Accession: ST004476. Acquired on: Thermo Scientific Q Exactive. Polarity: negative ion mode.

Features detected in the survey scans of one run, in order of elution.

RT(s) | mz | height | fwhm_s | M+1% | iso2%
139 | 96.045 | 1.1e5 | 23 | - | -
139 | 105.955 | 9.9e4 | 12 | - | -
139 | 132.982 | 7.3e4 | 30 | - | -
139 | 171.958 | 7.3e4 | 17 | - | -
139 | 462.286 | 6.9e4 | 7 | - | -
139 | 316.921 | 6.1e4 | 18 | - | -
139 | 215.837 | 5.9e4 | 15 | - | -
139 | 180.941 | 5.4e4 | 26 | - | -
139 | 270.942 | 5.3e4 | 29 | - | -
139 | 250.057 | 5.2e4 | 14 | - | -
139 | 254.034 | 5.0e4 | 15 | - | -
139 | 271.936 | 4.9e4 | 21 | - | -
139 | 157.871 | 4.5e4 | 15 | - | -
139 | 232.975 | 4.5e4 | 36 | - | -
140 | 149.945 | 2.3e5 | 29 | - | -
140 | 174.992 | 1.4e5 | 33 | - | -
140 | 246.981 | 1.1e5 | 29 | - | -
140 | 228.932 | 6.1e4 | 27 | - | -
140 | 237.950 | 5.9e4 | 29 | - | -
140 | 337.908 | 5.1e4 | 15 | - | -
140 | 103.957 | 1.6e5 | 29 | - | -
140 | 148.906 | 1.2e5 | 17 | - | -
140 | 172.098 | 1.1e5 | 27 | - | -
140 | 116.935 | 1.0e5 | 38 | - | -
140 | 183.898 | 9.9e4 | 14 | - | -
140 | 106.025 | 5.5e4 | 9 | - | -
141 | 162.960 | 1.4e5 | 29 | - | -
141 | 148.970 | 7.7e4 | 31 | - | -
141 | 159.887 | 5.7e4 | 12 | - | -
141 | 167.997 | 4.5e4 | 8 | - | -
142 | 167.996 | 5.2e4 | 10 | - | -
142 | 177.967 | 4.8e4 | 29 | - | -
143 | 122.061 | 1.6e5 | 17 | - | -
143 | 140.963 | 1.1e5 | 13 | - | -
143 | 157.872 | 8.6e4 | 17 | - | -
143 | 186.041 | 5.9e4 | 16 | - | -
143 | 147.963 | 5.1e4 | 34 | - | -
143 | 134.866 | 3.3e5 | 11 | - | -
143 | 138.056 | 2.3e5 | 17 | - | -
143 | 464.301 | 1.7e5 | 11 | 25 | -
143 | 140.035 | 1.1e5 | 27 | - | -
143 | 224.803 | 1.1e5 | 14 | - | -
144 | 231.062 | 2.7e5 | 12 | - | -
144 | 155.874 | 2.3e5 | 17 | - | -
144 | 213.052 | 2.2e5 | 15 | - | -
144 | 190.036 | 1.5e5 | 19 | - | -
144 | 158.082 | 1.3e5 | 23 | - | -
144 | 165.021 | 1.2e5 | 50 | - | -
144 | 183.037 | 6.0e4 | 34 | - | -
144 | 214.880 | 7.6e4 | 6 | - | -
144 | 225.911 | 7.4e4 | 4 | - | -
144 | 180.926 | 5.4e4 | 5 | - | -
144 | 226.801 | 4.8e4 | 16 | - | -
145 | 141.070 | 1.2e5 | 22 | - | -
145 | 204.924 | 9.5e4 | 5 | - | -
145 | 106.024 | 6.3e4 | 26 | - | -
145 | 156.965 | 5.4e4 | 4 | - | -
145 | 87.035 | 4.5e4 | 16 | - | -
146 | 228.026 | 2.1e5 | 12 | - | -
146 | 119.077 | 1.5e5 | 9 | - | -
146 | 141.071 | 1.1e5 | 10 | - | -
146 | 194.855 | 4.5e4 | 4 | - | -
146 | 247.892 | 1.2e5 | 6 | - | -
146 | 153.922 | 6.1e4 | 4 | - | -
146 | 161.876 | 5.4e4 | 6 | - | -
147 | 187.861 | 4.7e5 | 5 | - | -
147 | 146.028 | 4.4e5 | 16 | - | -
147 | 189.858 | 3.1e5 | 5 | 11 | -
147 | 220.873 | 1.3e5 | 5 | - | -
147 | 177.905 | 1.0e5 | 5 | - | -
147 | 159.879 | 9.6e4 | 5 | - | -
147 | 141.868 | 8.1e4 | 6 | - | -
147 | 179.902 | 6.3e4 | 6 | - | -
147 | 143.865 | 5.4e4 | 5 | - | -
147 | 218.876 | 2.0e5 | 5 | - | -
147 | 218.877 | 1.3e5 | 5 | - | -
147 | 177.845 | 5.8e4 | 6 | - | -
147 | 257.819 | 5.4e4 | 2 | - | -
147 | 179.842 | 5.2e4 | 5 | - | -
147 | 212.887 | 4.5e4 | 3 | - | -
148 | 147.066 | 3.5e5 | 13 | - | -
148 | 136.862 | 2.1e5 | 12 | - | -
148 | 131.035 | 1.7e5 | 54 | - | -
148 | 119.077 | 1.7e5 | 11 | - | -
149 | 127.897 | 4.7e5 | 17 | 14 | -
149 | 173.829 | 2.0e5 | 7 | - | -
149 | 225.926 | 1.2e5 | 14 | - | -
149 | 152.884 | 1.2e5 | 6 | - | -
149 | 242.042 | 1.0e5 | 13 | - | -
149 | 266.089 | 6.4e4 | 11 | - | -
149 | 277.067 | 6.2e4 | 5 | - | -
149 | 210.842 | 5.8e4 | 6 | - | -
149 | 97.000 | 5.3e4 | 3 | - | -
149 | 193.815 | 3.7e5 | 5 | - | -
149 | 155.866 | 3.6e5 | 6 | - | -
149 | 174.839 | 2.0e5 | 4 | - | -
149 | 118.993 | 1.7e5 | 6 | - | -
149 | 196.811 | 1.6e5 | 5 | - | -
149 | 130.992 | 1.1e5 | 5 | - | -
149 | 250.048 | 1.0e5 | 5 | - | -
149 | 150.887 | 9.5e4 | 7 | - | -
149 | 156.018 | 7.8e4 | 6 | - | -
149 | 193.855 | 7.6e4 | 5 | - | -
149 | 252.045 | 7.3e4 | 4 | - | -
149 | 198.907 | 7.2e4 | 6 | - | -
149 | 176.836 | 6.4e4 | 3 | - | -
149 | 203.799 | 5.2e4 | 5 | - | -
149 | 282.984 | 4.5e4 | 4 | - | -
150 | 193.854 | 4.2e5 | 5 | - | -
150 | 143.868 | 2.9e5 | 5 | - | -
150 | 191.857 | 2.7e5 | 6 | - | -
150 | 172.842 | 2.3e5 | 4 | - | -
150 | 145.865 | 2.1e5 | 4 | - | -
150 | 158.847 | 1.8e5 | 7 | - | -
150 | 138.860 | 1.2e5 | 10 | - | -
150 | 197.043 | 1.2e5 | 5 | - | -
150 | 124.988 | 1.2e5 | 9 | - | -
150 | 145.864 | 1.1e5 | 5 | - | -
150 | 171.889 | 1.0e5 | 6 | - | -
150 | 210.946 | 1.0e5 | 3 | - | -
150 | 211.036 | 9.8e4 | 15 | - | -
150 | 145.014 | 7.2e4 | 4 | - | -
150 | 147.861 | 6.8e4 | 5 | - | -
150 | 154.869 | 6.2e4 | 6 | - | -
150 | 156.866 | 5.3e4 | 6 | - | -
150 | 99.009 | 4.0e5 | 17 | - | -
150 | 135.895 | 3.3e5 | 5 | - | -
150 | 121.944 | 2.7e5 | 9 | - | -
150 | 112.988 | 2.0e5 | 7 | - | -
150 | 129.019 | 2.0e5 | 11 | - | -
150 | 111.009 | 1.9e5 | 5 | - | -
150 | 173.004 | 1.7e5 | 4 | - | -
150 | 132.900 | 1.3e5 | 5 | - | -
150 | 137.892 | 1.2e5 | 4 | - | -
150 | 200.023 | 9.4e4 | 5 | - | -
150 | 191.020 | 8.5e4 | 5 | - | -
150 | 170.024 | 8.5e4 | 4 | - | -
150 | 141.071 | 8.1e4 | 5 | - | -
150 | 157.976 | 7.8e4 | 4 | - | -
150 | 173.885 | 6.5e4 | 6 | - | -
150 | 157.863 | 6.2e4 | 5 | - | -
150 | 175.001 | 5.6e4 | 5 | - | -
150 | 99.962 | 5.5e4 | 4 | - | -
150 | 106.025 | 4.7e4 | 5 | - | -
151 | 306.058 | 3.9e5 | 5 | 9 | -
151 | 225.026 | 1.7e5 | 5 | - | -
151 | 223.029 | 1.7e5 | 6 | - | -
151 | 97.965 | 1.5e5 | 5 | - | -
151 | 186.925 | 1.2e5 | 5 | - | -
151 | 276.978 | 1.2e5 | 4 | - | -
151 | 130.996 | 1.1e5 | 6 | - | -
151 | 278.153 | 5.3e4 | 8 | - | -
151 | 128.999 | 1.9e5 | 6 | - | -
151 | 144.870 | 1.9e5 | 8 | - | -
151 | 118.994 | 1.7e5 | 8 | - | -
151 | 317.162 | 1.7e5 | 7 | - | -
151 | 165.837 | 1.7e5 | 6 | - | -
151 | 163.840 | 1.6e5 | 5 | - | -
151 | 330.919 | 1.3e5 | 5 | - | -
151 | 216.981 | 1.1e5 | 6 | - | -
151 | 170.829 | 1.1e5 | 5 | - | -
151 | 166.018 | 9.8e4 | 7 | - | -
151 | 303.146 | 8.9e4 | 6 | - | -
151 | 303.063 | 7.6e4 | 5 | - | -
151 | 332.916 | 5.4e4 | 5 | - | -
151 | 257.819 | 5.4e4 | 8 | - | -
151 | 526.165 | 5.0e4 | 4 | - | -
152 | 157.908 | 4.7e5 | 7 | 12 | 19
152 | 146.867 | 1.6e5 | 8 | - | -
152 | 174.964 | 8.2e4 | 19 | - | -
152 | 220.971 | 5.9e4 | 8 | - | -
152 | 148.864 | 5.3e4 | 7 | - | -
152 | 170.832 | 4.9e4 | 4 | - | -
152 | 194.906 | 4.9e4 | 5 | - | -
153 | 243.062 | 4.6e5 | 9 | 9 | -
153 | 119.077 | 1.6e5 | 8 | - | -
153 | 252.941 | 1.1e5 | 15 | - | -
153 | 528.263 | 7.0e4 | 8 | 37 | -
153 | 255.822 | 5.5e4 | 13 | - | -
153 | 210.931 | 9.1e4 | 13 | - | -
153 | 140.964 | 6.2e4 | 7 | - | -
154 | 130.889 | 1.1e5 | 9 | - | -
154 | 208.934 | 1.4e5 | 8 | - | -
155 | 135.045 | 1.0e5 | 9 | - | -
155 | 128.892 | 9.9e4 | 10 | - | -
155 | 263.628 | 8.4e4 | 8 | - | -
155 | 132.946 | 6.4e4 | 9 | - | -
156 | 151.061 | 1.5e5 | 31 | - | -
156 | 303.083 | 6.9e4 | 10 | - | -
161 | 96.961 | 7.2e4 | 3 | - | -
164 | 135.045 | 5.4e4 | 6 | - | -
166 | 119.077 | 9.1e4 | 6 | - | -
169 | 168.914 | 4.7e4 | 40 | - | -
171 | 490.490 | 1.6e5 | 10 | - | -
171 | 156.043 | 1.1e5 | 17 | - | -
171 | 437.486 | 9.0e4 | 10 | - | -
171 | 385.482 | 7.3e4 | 10 | - | -
171 | 516.991 | 7.3e4 | 9 | - | -
171 | 413.980 | 4.6e4 | 11 | - | -
172 | 466.983 | 1.6e5 | 13 | - | -
